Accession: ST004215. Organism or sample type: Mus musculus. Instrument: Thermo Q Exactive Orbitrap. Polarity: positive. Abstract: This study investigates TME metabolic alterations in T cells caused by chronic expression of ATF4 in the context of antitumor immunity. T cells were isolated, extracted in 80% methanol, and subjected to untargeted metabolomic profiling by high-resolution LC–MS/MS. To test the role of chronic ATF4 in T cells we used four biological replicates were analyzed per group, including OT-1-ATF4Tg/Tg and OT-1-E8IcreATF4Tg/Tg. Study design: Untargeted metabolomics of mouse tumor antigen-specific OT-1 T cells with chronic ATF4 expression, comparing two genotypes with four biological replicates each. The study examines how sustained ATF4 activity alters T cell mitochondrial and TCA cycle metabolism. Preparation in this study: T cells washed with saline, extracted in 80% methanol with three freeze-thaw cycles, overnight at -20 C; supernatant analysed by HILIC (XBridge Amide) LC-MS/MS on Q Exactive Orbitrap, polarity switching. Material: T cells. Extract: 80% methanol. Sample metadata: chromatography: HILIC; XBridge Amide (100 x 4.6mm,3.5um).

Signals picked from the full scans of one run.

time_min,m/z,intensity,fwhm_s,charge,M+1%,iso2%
6.00,94.9295,4.6e4,26,-,-,-
6.00,160.9012,4.0e4,26,-,-,-
6.00,300.9455,4.0e4,10,-,-,-
6.00,132.1203,3.8e4,12,-,-,-
6.00,147.1620,3.8e4,30,-,-,-
6.00,284.9718,3.6e4,12,-,-,-
6.00,220.9409,3.6e4,17,-,-,-
6.00,389.2787,3.4e4,9,-,-,-
6.00,140.0013,3.4e4,47,-,-,-
6.00,78.9556,3.0e4,40,-,-,-
6.00,316.9192,3.0e4,21,-,-,-
6.00,146.1590,2.6e4,23,-,-,-
6.00,262.9772,2.6e4,19,-,-,-
6.00,144.9271,2.2e4,24,-,-,-
6.00,278.9543,1.8e4,10,-,-,-
6.03,190.1435,3.0e5,28,1,10,-
6.03,104.9922,2.8e5,47,-,-,-
6.03,218.9429,2.7e5,104,-,-,-
6.03,129.1385,1.3e5,31,-,-,-
6.03,303.1196,1.1e5,5,-,-,-
6.03,282.1905,8.9e4,9,-,-,-
6.03,203.2228,7.4e4,21,-,-,-
6.03,225.0716,6.8e4,42,-,-,-
6.03,186.9951,6.8e4,19,-,-,-
6.03,197.1031,6.3e4,12,-,-,-
6.03,127.1230,6.3e4,9,-,-,-
6.03,132.0852,6.0e4,35,-,-,-
6.03,237.9784,5.1e4,40,-,-,-
6.03,122.9641,4.6e4,132,-,-,-
6.03,222.0049,4.5e4,31,-,-,-
6.03,505.4103,3.8e4,7,-,-,-
6.03,98.9187,3.5e4,29,-,-,-
6.03,183.1237,3.4e4,50,-,-,-
6.03,184.1806,3.2e4,64,-,-,-
6.03,177.0058,2.8e4,12,-,-,-
6.03,206.0271,2.7e4,36,-,-,-
6.03,150.9765,2.5e4,109,-,-,-
6.03,210.1122,2.5e4,33,-,-,-
6.03,395.4098,2.5e4,33,-,-,-
6.03,224.0876,2.1e4,45,-,-,-
6.03,176.8750,2.0e4,17,-,-,-
6.06,176.1391,7.9e4,45,-,-,-
6.06,132.0606,2.1e4,40,-,-,-
6.06,161.0319,1.8e4,12,-,-,-
6.09,170.0922,2.2e5,16,-,-,-
6.09,396.3211,7.2e4,17,-,-,-
6.09,116.1069,2.1e4,73,-,-,-
6.09,124.0237,1.8e4,33,-,-,-
6.12,139.0500,4.2e5,23,1,5,-
6.12,121.0395,1.1e5,21,-,-,-
6.12,184.0452,3.1e4,38,-,-,-
6.12,122.0635,1.6e4,21,-,-,-
6.12,124.0758,1.6e4,17,-,-,-
6.15,200.0227,6.3e4,43,-,-,-
6.18,218.1747,1.9e5,23,1,11,-
6.18,195.1853,3.2e4,7,-,-,-
6.18,167.1542,2.5e4,10,-,-,-
6.18,199.0387,2.3e4,45,-,-,-
6.18,125.0838,2.2e4,54,-,-,-
6.18,163.1116,1.9e4,23,-,-,-
6.18,104.0528,1.7e4,26,-,-,-
6.20,166.0971,1.9e5,116,1,9,8
6.20,241.0491,9.7e4,42,-,-,-
6.20,792.4949,5.9e4,7,2,95,-
6.20,196.1694,3.9e4,7,-,-,-
6.20,182.0317,3.5e4,50,-,-,-
6.20,255.2427,2.2e4,7,-,-,-
6.20,192.1380,2.1e4,17,-,-,-
6.23,132.0965,2.6e5,54,-,-,-
6.23,118.0819,5.9e4,45,-,-,-
6.23,170.1174,4.8e4,35,-,-,-
6.23,134.1174,3.7e4,49,-,-,-
6.23,166.0788,3.6e4,144,-,-,-
6.23,360.2008,3.4e4,52,-,-,-
6.23,132.1142,3.2e4,35,-,-,-
6.23,213.1131,3.0e4,24,-,-,-
6.23,353.2576,3.0e4,7,-,-,-
6.23,208.0747,1.9e4,26,-,-,-
6.23,181.1081,1.7e4,14,-,-,-
6.23,105.0658,1.7e4,10,-,-,-
6.26,178.1224,1.5e5,23,-,-,-
6.26,382.3418,1.4e5,10,1,23,-
6.26,84.0573,4.4e4,52,-,-,-
6.26,80.9478,3.6e4,31,-,-,-
6.26,137.0648,2.9e4,24,-,-,-
6.26,164.1280,2.2e4,17,-,-,-
6.26,101.1072,1.7e4,19,-,-,-
6.29,200.1643,2.8e5,31,-,-,-
6.29,156.1381,2.1e5,9,-,-,-
6.29,115.1229,5.4e4,26,-,-,-
6.29,155.1541,2.9e4,19,-,-,-
6.29,135.0802,1.8e4,35,-,-,-
6.29,136.0215,1.6e4,57,-,-,-
6.32,94.0650,3.9e4,105,-,-,-
6.32,166.0804,3.7e4,21,-,-,-
6.32,132.1424,3.0e4,42,-,-,-
6.35,132.0965,2.2e5,36,-,-,-
6.35,198.0103,6.9e4,50,-,-,-
6.35,172.1693,1.8e4,69,-,-,-
6.35,283.2375,1.6e4,12,-,-,-
